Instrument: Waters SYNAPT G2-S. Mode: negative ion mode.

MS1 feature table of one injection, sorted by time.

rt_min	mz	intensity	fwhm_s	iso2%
6.74	217.016	6.7e2	10	-
6.74	225.147	5.0e2	7	-
6.74	973.179	2.7e2	20	-
6.74	309.132	2.5e2	14	-
6.76	438.965	4.5e2	10	-
6.76	233.093	4.4e2	13	-
6.76	339.051	3.5e2	8	-
6.76	301.038	2.6e2	7	-
6.76	213.055	2.6e2	17	-
6.76	528.043	2.4e2	30	-
6.78	403.228	3.6e3	6	-
6.78	370.979	3.2e3	9	-
6.78	268.153	3.0e3	5	-
6.78	345.152	1.5e3	7	-
6.78	178.983	1.1e3	5	-
6.78	288.088	9.6e2	7	-
6.78	253.142	7.9e2	7	-
6.78	239.127	7.7e2	9	-
6.78	539.241	6.3e2	5	-
6.78	243.031	6.3e2	11	-
6.78	385.145	6.2e2	5	-
6.78	412.199	3.3e2	19	-
6.78	432.949	2.7e2	9	-
6.80	337.035	3.8e3	10	-
6.80	393.024	2.1e3	9	9
6.80	599.334	2.0e3	5	-
6.80	363.145	1.8e3	6	-
6.80	409.182	1.0e3	6	-
6.80	313.163	6.8e2	6	-
6.80	319.026	3.6e2	6	-
6.80	529.056	3.5e2	8	-
6.80	308.146	3.5e2	5	-
6.80	323.017	3.1e2	7	-
6.80	484.919	2.7e2	9	-
6.82	255.158	4.2e3	3	-
6.82	214.143	2.8e3	6	-
6.82	270.169	9.1e2	6	-
6.82	386.953	8.7e2	11	-
6.82	313.068	8.2e2	8	-
6.82	383.039	6.9e2	10	-
6.82	215.127	6.6e2	7	-
6.82	268.035	6.4e2	10	-
6.82	257.080	5.1e2	10	-
6.82	559.104	4.2e2	19	-
6.82	411.071	3.9e2	14	-
6.82	378.006	3.2e2	9	-
6.82	554.099	2.9e2	7	-
6.82	209.153	2.7e2	8	-
6.82	383.201	2.6e2	25	-
6.84	454.148	1.3e3	6	-
6.84	330.135	1.3e3	6	-
6.84	296.184	1.0e3	6	-
6.84	527.041	9.5e2	38	-
6.84	362.066	9.2e2	9	-
6.84	377.172	8.2e2	10	-
6.84	247.099	5.4e2	21	-
6.84	404.170	5.1e2	8	-
6.84	208.097	4.9e2	5	-
6.84	247.009	3.7e2	5	-
6.84	495.253	3.5e2	7	-
6.84	350.161	3.3e2	7	-
6.84	267.089	3.0e2	14	-
6.86	399.196	3.8e3	3	-
6.86	288.125	2.0e3	10	-
6.86	229.142	1.3e3	4	-
6.86	417.207	1.2e3	7	-
6.86	162.021	7.9e2	6	-
6.86	169.122	6.8e2	7	-
6.86	263.128	6.2e2	11	-
6.86	295.152	5.9e2	8	-
6.86	363.015	4.6e2	13	-
6.86	130.966	4.1e2	20	-
6.86	312.179	3.7e2	5	-
6.86	318.133	3.6e2	8	-
6.86	317.032	3.1e2	10	-
6.87	281.137	1.5e3	15	-
6.87	294.107	1.5e3	4	-
6.87	327.105	1.3e3	16	-
6.87	213.021	1.2e3	10	-
6.87	385.081	9.9e2	7	-
6.87	541.258	9.2e2	5	-
6.87	551.242	8.8e2	5	-
6.87	429.245	8.4e2	6	-
6.87	415.091	8.1e2	6	-
6.87	181.122	7.4e2	3	-
6.87	294.129	6.1e2	3	-
6.87	393.999	3.2e2	6	-
6.87	957.442	3.0e2	16	-
6.87	422.160	2.9e2	6	-
6.87	386.975	2.5e2	12	-
6.87	179.070	2.4e2	15	-
6.89	283.116	1.7e3	17	-
6.89	497.068	6.5e2	5	-
6.89	201.112	5.8e2	7	-
6.89	264.123	5.7e2	9	-
6.89	294.168	5.2e2	4	-
6.89	391.172	4.3e2	4	-
6.89	360.054	3.9e2	9	-
6.89	421.162	3.5e2	7	-
6.89	366.191	3.4e2	6	-
6.89	357.150	2.9e2	12	-
6.91	327.214	1.6e3	10	-
6.91	300.122	1.5e3	3	-
6.91	413.212	1.1e3	10	-
6.91	298.052	4.5e2	6	-
6.91	351.104	4.3e2	16	-
6.91	500.225	4.3e2	7	-
6.91	402.167	4.2e2	9	-
6.91	283.153	3.9e2	16	-
6.91	368.150	3.2e2	9	-
6.92	273.074	1.8e3	11	-
6.92	271.153	1.6e3	4	-
6.92	367.044	8.6e2	15	-
6.92	449.216	6.5e2	9	-
6.92	463.193	5.0e2	9	-
6.92	334.006	3.9e2	24	-
6.92	392.986	3.6e2	6	-
6.92	358.164	2.9e2	12	-
6.94	266.137	2.7e3	7	-
6.94	367.134	1.2e3	11	-
6.94	417.208	6.7e2	6	-
6.94	367.172	6.5e2	9	-
6.94	314.050	4.4e2	14	-
6.94	666.309	3.8e2	10	-
6.94	277.108	3.5e2	15	-
6.96	319.172	3.6e3	4	-
6.96	397.054	1.7e3	9	-
6.96	955.437	1.4e3	26	-
6.96	381.186	1.2e3	6	-
6.96	421.156	5.9e2	15	-
6.96	346.169	3.8e2	21	-
6.96	307.115	3.7e2	24	-
6.96	211.132	3.7e2	11	-
6.96	500.721	3.2e2	34	-
6.96	299.183	2.7e2	7	-
6.96	313.069	2.7e2	13	-
6.96	388.174	2.4e2	14	-
6.99	456.163	1.7e3	8	-
6.99	547.230	1.2e3	12	-
6.99	407.165	8.5e2	6	-
6.99	215.127	7.4e2	8	-
6.99	369.151	5.2e2	6	-
6.99	351.214	5.0e2	6	-
6.99	529.057	3.2e2	28	-
6.99	368.143	2.6e2	7	-
7.00	401.213	2.0e3	5	-
7.00	319.116	3.4e2	8	-
7.00	309.204	3.4e2	9	-
7.00	556.040	2.6e2	8	-
7.02	299.093	1.5e3	9	-
7.02	544.285	1.1e3	7	-
7.02	249.110	6.7e2	11	-
7.02	500.219	6.1e2	9	-
7.02	260.987	4.9e2	11	-
7.02	443.224	4.5e2	9	-
7.02	212.002	2.6e2	7	-
7.02	279.159	2.6e2	8	-
7.04	285.167	1.1e3	7	-
7.04	429.149	9.5e2	4	-
7.04	956.441	8.0e2	28	-
7.04	356.151	6.5e2	9	-
7.04	163.039	3.9e2	5	-
7.04	276.125	3.7e2	9	-
7.06	527.034	6.0e2	11	-
7.06	280.126	4.9e2	11	-
7.06	227.127	4.5e2	12	-
7.06	602.218	4.4e2	10	-
7.06	261.112	3.0e2	8	-
7.06	351.013	2.4e2	29	-
7.07	256.153	2.0e3	3	-
7.07	250.142	1.6e3	5	-
7.07	279.121	1.5e3	15	-
7.07	347.161	9.9e2	7	-
7.07	291.070	6.3e2	3	-
7.07	393.150	6.1e2	5	-
7.07	293.136	4.9e2	3	-
7.07	653.250	4.6e2	4	-
7.09	957.488	2.8e3	3	-
7.09	549.226	1.8e3	3	-
7.09	241.015	1.1e3	11	-
7.09	500.213	2.5e2	8	-
7.09	180.911	2.5e2	15	-
7.11	157.086	3.1e3	13	-
7.11	225.073	4.5e2	10	-
7.11	527.019	2.7e2	27	-
7.12	365.159	3.0e3	4	-
7.12	342.134	1.6e3	28	-
7.12	376.992	1.4e3	9	-
7.12	297.037	4.8e2	7	-
7.12	395.003	4.4e2	14	-
7.12	258.035	2.9e2	24	-
7.12	377.156	2.8e2	7	-
7.14	164.070	1.4e3	24	-
7.14	268.153	8.9e2	4	-
7.14	116.034	7.4e2	8	-
7.14	147.045	4.2e2	22	-
7.14	411.967	2.7e2	9	-
7.14	322.046	2.5e2	10	-
7.17	264.123	1.6e3	5	-
7.17	226.144	1.3e3	4	-
